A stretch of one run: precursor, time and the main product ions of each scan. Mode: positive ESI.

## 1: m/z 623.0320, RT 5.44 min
623.0314 999
558.0164 315
541.0074 116
540.0056 962
477.9890 404
475.9923 191
455.9871 173
415.9721 115
413.9785 107
393.9696 197
373.9627 49
351.9596 68
331.9521 105
289.9426 65

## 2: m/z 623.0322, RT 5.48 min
623.0316 999
558.0160 331
541.0080 132
540.0053 983
478.9839 62
477.9877 432
475.9934 243
455.9875 192
415.9728 157
413.9766 173
393.9691 227
351.9583 85
331.9530 121
289.9427 72

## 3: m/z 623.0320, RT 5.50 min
623.0315 834
558.0161 315
541.0107 110
540.0057 999
477.9888 391
475.9923 232
457.9830 78
455.9876 195
415.9716 154
413.9764 150
393.9704 267
351.9583 90
331.9529 129
289.9426 84

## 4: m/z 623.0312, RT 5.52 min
623.0323 999
558.0159 352
541.0103 94
540.0067 991
477.9886 370
475.9939 216
457.9820 54
455.9868 180
415.9731 123
413.9753 119
393.9703 201
351.9612 76
331.9536 108
289.9441 66

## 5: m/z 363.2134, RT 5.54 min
363.2113 999
346.2130 142
345.2078 183
331.1865 77
314.1840 100
313.1760 378
232.1019 95
216.1229 63
204.1169 57
202.1079 115
159.0694 49
149.0257 54
145.0501 77
121.1024 51

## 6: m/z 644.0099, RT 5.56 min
644.0183 121
540.0060 48
379.1676 47
336.2242 111
335.2209 670
334.2109 127
334.1794 48
333.2007 321
332.1931 401
331.1879 999
289.0077 146
231.0999 57
230.0964 140
186.1047 140

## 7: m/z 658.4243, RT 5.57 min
614.4340 123
579.4186 86
578.4128 225
522.3793 64
365.1628 120
353.1675 55
347.1497 101
331.1911 78
231.0986 121
230.0962 999
187.1069 76
186.1064 625
185.0969 247
127.0339 136

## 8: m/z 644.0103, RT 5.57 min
644.0038 139
517.9986 71
384.1735 38
369.1955 35
336.2251 110
335.2162 304
334.2030 57
333.1982 224
332.1912 542
331.1870 999
313.1724 33
289.0087 38
135.1177 37
134.0987 31

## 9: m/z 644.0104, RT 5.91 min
644.0056 42
599.4457 34
598.4335 75
377.3207 35
232.0956 59
231.0982 130
230.0960 999
187.1092 72
186.1062 563
185.0988 87
127.0343 124

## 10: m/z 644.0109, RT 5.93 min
644.0163 49
599.4466 37
598.4337 71
377.3155 36
367.1775 68
333.2015 29
232.0989 30
231.0972 180
230.0954 999
188.1007 67
187.1092 134
186.1074 928
185.0995 139
127.0333 298

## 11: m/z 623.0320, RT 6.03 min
623.0310 923
558.0161 329
541.0098 108
540.0058 999
477.9887 384
475.9918 217
457.9807 66
455.9873 203
415.9714 148
413.9769 136
393.9706 213
351.9601 72
331.9529 101
289.9431 79

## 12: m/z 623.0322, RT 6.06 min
623.0320 999
558.0164 320
541.0087 130
540.0053 979
477.9890 352
475.9930 228
457.9846 60
455.9881 153
415.9713 155
413.9759 170
393.9699 228
351.9608 92
331.9544 124
289.9429 62

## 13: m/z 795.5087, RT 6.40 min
795.5063 999
737.4971 6
729.4262 12
627.3208 10
498.2830 6
497.2932 5
460.2038 5
317.2126 14
284.1850 6
173.0862 6
172.0715 5
154.1345 6
133.0828 8
95.0897 6

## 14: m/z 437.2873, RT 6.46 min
437.2873 999
337.1952 53
283.2585 58
261.1890 36
229.1991 54
190.0869 33
175.0797 38
173.0204 39
149.1008 35
124.1031 35
123.1171 44
121.1053 33
109.0996 34
102.0964 47

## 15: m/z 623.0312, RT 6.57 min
623.0338 999
558.0167 335
541.0106 122
540.0067 967
477.9902 387
475.9950 220
457.9832 60
455.9875 188
415.9729 138
413.9775 140
393.9704 228
351.9583 77
331.9543 128
289.9427 64

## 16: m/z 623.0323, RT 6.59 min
623.0320 959
558.0168 388
541.0098 122
540.0055 999
477.9893 391
475.9926 231
457.9822 61
455.9867 197
415.9716 144
413.9778 127
393.9698 243
351.9594 74
331.9547 137
289.9426 76

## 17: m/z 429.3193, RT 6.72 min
429.3169 999
362.2726 48
355.0746 50
312.2913 50
311.2916 61
284.1974 49
233.1532 54
202.1083 113
174.1464 75
173.1002 80
155.0865 66
140.0804 57
119.0914 103
109.1056 66

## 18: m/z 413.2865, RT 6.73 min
413.2849 999
327.2469 77
326.2402 68
270.9961 71
252.1871 75
235.1589 67
227.1419 70
211.1514 126
211.1023 65
186.1073 65
105.0683 62
102.0957 68
98.9759 68
95.0829 58

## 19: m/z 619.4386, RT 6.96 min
619.4385 999
558.0161 205
541.0092 54
540.0061 598
477.9902 210
475.9938 124
457.9839 34
455.9866 95
415.9745 72
413.9764 90
393.9726 121
351.9599 46
331.9530 67
269.9364 31

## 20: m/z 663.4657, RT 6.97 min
663.4647 999
622.0332 72
586.3647 32
552.3904 26
520.2568 38
519.2688 78
326.2635 41
202.1078 146
200.0865 33
197.0422 35
163.1571 26
135.0740 25
134.0895 43
123.1196 44

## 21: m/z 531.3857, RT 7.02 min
531.3881 999
493.9689 7
475.3401 7
419.2295 29
369.2932 7
364.1745 14
363.1698 191
349.1813 8
308.1172 12
307.1096 142
269.0582 12
251.0488 94
232.2065 7
125.1316 8

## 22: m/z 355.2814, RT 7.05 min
355.2816 999
339.3796 49
338.3783 285
335.2011 9
312.2967 24
311.2933 48
297.3359 15
296.3307 111
282.3191 20
258.1715 40
140.1483 12
123.1185 18
101.0314 9
100.1145 15

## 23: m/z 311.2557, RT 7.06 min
311.2570 999
277.2117 74
246.1805 74
224.0972 93
202.1012 58
179.1441 56
175.1474 56
153.1465 59
147.0790 57
132.0905 64
109.1024 95
102.0885 67
99.0503 72
95.0843 60

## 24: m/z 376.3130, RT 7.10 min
376.3155 79
374.3012 71
370.3559 60
369.3580 246
368.3518 999
312.3006 57
311.2953 623
303.1980 83
302.1960 488
225.1592 65
202.1066 120
128.1056 82
123.1188 488
102.0947 631

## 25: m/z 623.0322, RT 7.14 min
623.0317 824
558.0179 349
541.0088 105
540.0054 999
477.9891 376
475.9948 248
455.9873 209
415.9701 166
413.9767 167
393.9708 259
353.9572 72
351.9612 102
331.9533 125
289.9439 80

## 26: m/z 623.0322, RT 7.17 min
623.0305 999
558.0160 310
541.0076 120
540.0056 976
477.9891 343
475.9933 185
457.9844 59
455.9864 172
415.9692 124
413.9758 104
393.9690 178
351.9598 88
331.9522 99
289.9442 68

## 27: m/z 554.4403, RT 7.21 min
554.4430 63
552.6037 34
366.3428 49
341.3221 232
340.3201 999
299.1958 62
284.2666 95
283.2624 367
123.1194 114
115.0398 43
102.0941 92

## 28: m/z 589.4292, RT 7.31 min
589.4289 999
546.4507 9
411.3603 14
405.1140 9
368.3545 16
306.1772 10
284.1900 9
210.0226 8
199.0899 9
151.0737 9
145.1053 10
141.0946 8
139.1148 9
121.0279 9

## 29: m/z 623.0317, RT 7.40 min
623.0334 915
558.0173 327
541.0098 130
540.0067 999
477.9897 365
475.9944 215
457.9814 63
455.9877 177
415.9732 148
413.9768 136
393.9711 223
351.9588 70
331.9542 108
289.9433 75

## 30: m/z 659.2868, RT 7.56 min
659.2886 999
551.3281 66
345.2416 66
330.1928 71
327.1169 72
316.1999 66
313.3687 72
253.1071 62
218.1632 58
213.1787 69
165.0912 58
127.1175 71
107.0511 78
96.9246 70

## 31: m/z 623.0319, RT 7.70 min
623.0329 999
558.0150 312
541.0073 118
540.0067 986
478.9881 73
477.9898 397
475.9929 223
455.9876 218
415.9723 161
413.9768 134
393.9708 193
353.9553 56
351.9586 86
331.9534 107

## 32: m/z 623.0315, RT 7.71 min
623.0320 954
558.0166 371
541.0093 121
540.0058 999
478.9871 64
477.9887 350
475.9922 260
457.9836 76
455.9871 216
415.9702 171
413.9770 179
393.9719 219
351.9601 75
331.9519 98

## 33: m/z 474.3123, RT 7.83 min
419.2536 25
418.2474 112
364.1956 24
363.1891 189
362.1873 999
307.1284 129
306.1252 672
251.0642 35
250.0614 370

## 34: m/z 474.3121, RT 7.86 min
472.4734 57
471.3374 66
418.2536 138
363.1918 145
362.1857 999
307.1288 70
307.1081 82
306.1265 782
265.1905 59
252.0510 77
251.0489 83
250.0610 392
143.0915 82
140.1425 65

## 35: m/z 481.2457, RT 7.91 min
481.2457 999
479.3391 28
426.1856 20
425.1883 122
400.4181 16
386.7861 15
377.2000 18
355.2292 24
341.3964 15
276.0743 16
275.0823 67
256.2950 27
235.0555 15
228.2695 15

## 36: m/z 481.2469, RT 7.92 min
481.2462 999
434.2870 54
426.1883 63
425.1877 63
355.0806 45
276.0598 43
275.0779 106
274.2819 61
256.3022 81
235.0511 72
228.2666 67
223.1196 50
175.0573 44
140.0687 46

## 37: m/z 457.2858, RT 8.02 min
454.5145 21
403.2249 44
402.2284 209
401.2222 999
346.1622 215
345.1611 645
289.0999 201
215.1035 25

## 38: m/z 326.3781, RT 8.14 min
326.3761 999
324.3278 97
308.2949 45
297.0934 54
244.1017 45
240.2662 82
215.1506 42
156.1410 47
123.1200 75
111.1208 63
110.0993 53
100.0774 43
97.0692 132
95.0897 100

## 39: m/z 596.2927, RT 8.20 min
596.2930 999
594.6796 34
593.6772 134
592.6786 30
498.2872 15
497.2777 75
441.2181 14

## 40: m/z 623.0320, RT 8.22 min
623.0327 999
558.0164 276
541.0081 97
540.0062 937
477.9884 353
475.9914 183
457.9808 67
455.9862 178
415.9738 124
413.9771 113
393.9707 197
351.9591 71
331.9547 97
289.9424 69

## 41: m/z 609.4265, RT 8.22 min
609.4279 791
607.6580 709
607.4498 76
606.6572 999
590.6603 102
335.2168 243
333.2037 111
331.1855 179
329.2419 191
317.2065 184
313.1759 78
296.3308 120
279.2361 70
267.2685 83

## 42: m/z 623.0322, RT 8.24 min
623.0316 878
620.7057 86
558.0179 325
541.0080 119
540.0058 999
477.9892 411
475.9936 210
455.9884 209
415.9732 127
413.9771 128
393.9707 218
351.9574 90
331.9524 114
289.9440 77

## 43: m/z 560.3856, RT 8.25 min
516.3322 44
515.3268 130
460.2701 121
459.2662 316
405.2099 21
405.1736 21
404.2065 264
403.2012 999
403.1282 24
348.1475 104
347.1393 375
291.0783 128
197.0338 29

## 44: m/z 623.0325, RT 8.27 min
623.0333 926
620.7086 107
558.0174 336
541.0076 115
540.0060 999
477.9892 343
475.9923 238
457.9847 78
455.9863 234
415.9707 147
413.9750 154
393.9702 203
351.9593 100
331.9544 133

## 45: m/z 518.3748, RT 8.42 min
474.3212 31
473.3180 133
418.2586 95
417.2546 391
363.1972 26
362.1959 215
361.1921 999
306.1332 46
305.1300 256
249.0676 53

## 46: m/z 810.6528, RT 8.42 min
475.3233 30
474.3203 145
473.3170 471
419.2606 30
418.2576 178
417.2550 719
363.1967 20
362.1946 161
361.1922 705
341.3967 196
340.3932 999
305.1316 57

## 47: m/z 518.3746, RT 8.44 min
474.3196 49
473.3171 85
418.2579 90
417.2553 312
363.2034 33
362.1960 189
361.1922 999
306.1309 34
305.1297 320
250.0719 26
249.0693 73

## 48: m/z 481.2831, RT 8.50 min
481.5519 55
481.2827 999
480.5487 152

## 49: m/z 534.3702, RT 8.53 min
532.5765 25
490.3200 30
489.3094 102
434.2516 81
433.2478 319
379.1959 29
378.1887 200
377.1870 999
322.1289 78
321.1249 375
285.3297 27
284.3312 165
282.2801 30
265.0625 137

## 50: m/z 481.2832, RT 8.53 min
481.2821 999
479.5462 45
479.4939 31
462.4234 41
441.3031 29
440.3446 27
439.2926 43
284.3263 81
283.2713 29
257.3001 34
256.2962 169
228.2687 39
198.1508 37
135.1240 27

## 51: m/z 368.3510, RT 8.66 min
366.4079 441
366.3725 258
352.4001 200
350.3396 214
338.3380 231
312.3278 573
308.3300 400
298.3085 901
296.3323 556
282.3145 707
280.2995 999
268.3018 341
116.0691 218
100.0784 218

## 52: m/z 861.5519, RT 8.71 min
732.4191 130
731.4258 126
619.2968 188
563.2375 138
528.2990 273
527.3044 533
472.2441 184
471.2346 778
441.2924 100
416.1777 246
415.1726 999
259.1659 185
219.1745 122
163.1105 169

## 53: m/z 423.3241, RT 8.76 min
423.3252 999
421.3589 50
420.3406 48
408.3907 54
407.2961 59
356.3897 79
338.3804 43
300.3270 43
282.3201 111
280.3009 39
268.2977 32
175.1569 33
168.1439 38
111.0853 43

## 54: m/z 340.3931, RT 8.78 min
340.3924 999
338.3403 324
280.2949 9
256.2607 10
130.1254 7
116.1092 20
109.1032 8
107.0870 15
102.0946 21

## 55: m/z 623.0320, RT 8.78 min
623.0307 999
620.7047 179
558.0159 340
541.0095 134
540.0055 992
477.9898 410
475.9957 237
455.9860 194
415.9706 149
413.9779 129
393.9695 263
351.9613 74
331.9555 120
289.9432 72

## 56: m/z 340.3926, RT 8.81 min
340.3929 999
338.3425 148
324.3188 6
269.2366 6
256.2930 7
235.1691 6
157.0960 7
123.1164 7
121.0999 9
119.0629 6
116.1084 11
114.0907 10
110.1112 6
97.1046 16

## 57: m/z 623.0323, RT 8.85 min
623.0338 999
620.7069 177
558.0186 301
541.0079 107
540.0046 995
478.9890 81
477.9886 350
475.9953 244
455.9867 170
415.9708 116
413.9759 128
393.9715 242
351.9571 64
331.9547 117

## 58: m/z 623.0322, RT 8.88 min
623.0324 901
620.7042 206
558.0185 331
541.0071 103
540.0068 999
477.9884 386
475.9932 235
457.9833 69
455.9879 191
415.9716 140
413.9775 131
393.9707 231
351.9611 78
331.9519 88

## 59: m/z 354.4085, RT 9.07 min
354.4084 999
352.3649 6
102.0923 6

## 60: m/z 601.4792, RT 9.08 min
601.4756 999
599.5181 304
599.4564 486
598.4494 903
597.4421 102
557.4683 97
503.3292 117
473.4229 78
447.2558 145
391.2008 136
322.2417 128
321.2388 828
318.2131 264
317.2127 156

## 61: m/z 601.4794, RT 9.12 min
601.4794 999
599.4836 27
326.3943 8
322.2430 48
321.2384 198
320.2255 20
319.2245 93
318.2032 7
306.2768 10
301.2130 6
280.2679 6
219.1880 6
123.1149 7
105.0722 6

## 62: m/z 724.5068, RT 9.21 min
680.4559 264
679.4497 637
662.4387 206
661.4357 431
624.3830 311
623.3867 999
606.3750 180
605.3737 410
568.3253 305
567.3223 791
549.3160 310
512.2621 187
511.2611 730
495.2672 249

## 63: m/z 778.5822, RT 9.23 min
778.5820 999
496.3268 8

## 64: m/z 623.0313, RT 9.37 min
623.0311 750
620.7037 335
558.0166 332
541.0102 137
540.0052 999
477.9894 391
475.9935 212
457.9852 74
455.9862 166
415.9696 113
413.9739 71
393.9711 220
351.9631 85
331.9534 123

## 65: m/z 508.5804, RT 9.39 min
508.5809 999
469.3691 6
357.3902 17
356.3885 114
338.3787 12
287.1736 10
284.3338 20
256.2986 26

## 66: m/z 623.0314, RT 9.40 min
623.0309 995
620.7093 329
558.0146 285
541.0043 104
540.0078 999
477.9904 397
475.9971 235
455.9886 194
415.9716 185
413.9780 126
393.9693 227
351.9612 110
343.2200 73
331.9543 130

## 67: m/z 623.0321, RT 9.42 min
623.0307 999
620.7064 320
558.0171 314
541.0059 127
540.0044 855
477.9897 369
475.9917 216
455.9871 168
415.9718 184
413.9757 150
393.9684 196
351.9627 73
343.2227 109
331.9535 110

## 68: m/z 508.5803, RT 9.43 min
508.5815 999
506.5585 7
469.3782 8
357.3915 23
356.3885 119
338.3796 11
287.1729 10
284.3293 22
256.2999 24

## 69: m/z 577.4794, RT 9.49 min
577.4798 999
575.5027 366
575.4135 403
574.5055 295
340.3921 210
327.3786 216
323.3291 244
321.2404 220
301.2187 161
300.3314 348
295.3029 236
284.3291 157
282.3177 183
95.0875 153

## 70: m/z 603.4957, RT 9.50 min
603.4937 999
601.5275 80
389.2117 64
326.2142 132
325.2097 799
324.2042 118
323.3325 67
323.1963 454
322.2380 61
321.2387 335
314.2946 52
267.2630 63
191.1468 54
123.1180 64

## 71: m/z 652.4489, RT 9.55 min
649.7438 24
609.3926 43
608.3926 90
607.3900 276
553.3318 41
552.3365 167
551.3268 545
551.2606 27
497.2733 93
496.2690 308
495.2650 999
440.2047 86
439.2033 288
383.1410 84

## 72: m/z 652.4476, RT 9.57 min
649.7348 37
608.3967 91
607.3896 246
553.3385 54
552.3326 232
551.3265 596
497.2729 57
496.2664 340
495.2652 999
440.2057 87
439.2025 380
383.1391 73

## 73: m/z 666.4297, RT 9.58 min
664.7283 94
663.7202 79
629.3659 358
622.0317 134
608.3987 96
607.3895 237
552.3280 157
551.3305 440
496.2674 362
495.2655 999
440.2167 78
439.1995 502
383.1415 90
300.3260 77

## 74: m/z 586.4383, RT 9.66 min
586.4372 66
532.3793 26
531.3779 114
530.3748 336
476.3158 52
475.3150 298
474.3118 999
420.2566 21
419.2521 101
418.2485 355
363.1901 22
362.1866 110
306.1249 31

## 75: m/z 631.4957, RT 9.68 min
588.4442 33
587.4421 182
586.4381 452
532.3797 50
531.3789 277
530.3754 746
476.3206 50
475.3153 311
474.3123 999
419.2530 49
418.2500 205
362.1875 39

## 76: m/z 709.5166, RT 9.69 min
587.4420 187
586.4337 436
532.3918 66
531.3761 306
530.3765 931
495.2584 59
475.3189 294
474.3108 999
419.2498 88
418.2493 137
342.2106 51
125.0856 314
124.0885 717
123.0903 59

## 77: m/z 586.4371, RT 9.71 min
586.4413 109
583.4927 37
531.3771 107
530.3731 344
476.3284 64
475.3134 298
474.3137 999
420.2565 30
419.2519 120
418.2496 515
362.1854 256
306.1267 31
286.1553 32
282.1609 30

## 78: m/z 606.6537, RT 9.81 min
606.6588 999
604.6403 43
545.4503 50
495.2661 88
439.1912 53
352.3932 61
340.3549 51
325.2065 63
323.3305 121
296.3295 76
267.2752 67
265.1802 72
237.1119 104
209.1194 56

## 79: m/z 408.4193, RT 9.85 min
408.4180 999
406.1799 67
366.4016 105
365.2872 50
310.3434 73
210.2175 53
210.1931 58
190.1185 47
175.1600 59
145.0830 52
131.0884 51
123.0388 58
102.0967 60
100.0753 192

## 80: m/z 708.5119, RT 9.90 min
664.4570 132
663.4545 255
608.3995 321
607.3885 541
553.3428 149
552.3416 324
551.3273 933
497.2799 110
496.2650 171
495.2671 999
440.2166 168
439.2037 468
383.1443 104
377.3044 99

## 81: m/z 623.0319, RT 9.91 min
623.0306 999
620.7028 289
558.0159 275
541.0093 126
540.0049 934
477.9894 501
475.9960 268
455.9881 317
415.9726 220
413.9707 162
393.9726 343
333.9469 95
331.9560 130
300.3238 151

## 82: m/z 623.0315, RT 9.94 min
623.0314 858
620.7029 399
558.0139 251
541.0122 107
540.0071 999
477.9928 416
475.9930 162
457.9803 102
455.9910 153
415.9691 136
413.9696 164
393.9683 289
351.9612 99
274.9304 114

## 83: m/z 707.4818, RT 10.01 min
641.5035 131
640.4960 332
639.4927 999
607.3900 31
552.3347 26
495.2679 28
325.2126 20
300.3298 25

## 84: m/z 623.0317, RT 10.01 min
623.0309 841
620.7049 305
558.0145 297
541.0204 86
540.0040 999
477.9887 395
475.9913 229
455.9827 91
415.9763 83
413.9797 112
393.9689 226
351.9559 112
331.9519 109
300.3222 76

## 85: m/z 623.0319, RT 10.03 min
623.0343 922
620.7068 235
558.0203 352
541.0046 134
540.0067 999
477.9892 515
475.9943 415
457.9863 103
455.9905 160
415.9739 141
413.9756 171
393.9721 355
331.9514 202
290.9321 116

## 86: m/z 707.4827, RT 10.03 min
669.4386 269
648.4707 51
641.5001 156
640.4993 521
639.4933 999
608.3925 87
552.3199 116
551.3372 87
495.2654 63
437.1926 54
337.2792 86
300.3208 84
198.0884 51
124.0467 60

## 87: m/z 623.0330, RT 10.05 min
623.0369 762
620.7069 334
558.0187 249
541.0138 104
540.0062 999
477.9919 316
475.9943 139
457.9810 113
455.9850 136
413.9764 141
393.9706 243
351.9647 108
331.9535 116
300.3240 102

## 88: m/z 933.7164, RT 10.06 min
933.7155 503
916.7141 182
915.6937 230
848.6289 118
846.6348 441
845.6251 999
794.5916 144
793.5969 193
764.6010 176
681.4944 170
654.4813 153
653.4721 187
335.2234 204
247.1317 198

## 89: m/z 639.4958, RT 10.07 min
639.4948 999
637.5298 81
636.6988 58
636.6618 32
636.6161 60
360.2615 38
359.2509 136
356.3853 40
338.2767 43
337.2756 117
304.2259 44
303.2281 62
278.1656 31
167.1430 43

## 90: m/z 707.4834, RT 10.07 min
669.4375 106
661.4263 54
641.5075 152
640.4979 394
639.4952 999
607.3841 58
606.3806 50
605.3723 73
593.3719 63
537.3102 82
493.2531 50
482.2580 51
481.2559 51
359.2568 62

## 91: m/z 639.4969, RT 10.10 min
639.4991 999
637.7079 45
380.3831 41
360.2624 87
359.2513 47
339.2842 44
338.3776 41
337.2716 148
335.3142 44
316.3178 77
310.3468 44
304.2310 60
167.0776 42
120.0806 41

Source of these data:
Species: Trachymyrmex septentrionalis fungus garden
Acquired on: maXis
Extract: dichloromethane:methanol 2:1
Material: fungus garden
Method: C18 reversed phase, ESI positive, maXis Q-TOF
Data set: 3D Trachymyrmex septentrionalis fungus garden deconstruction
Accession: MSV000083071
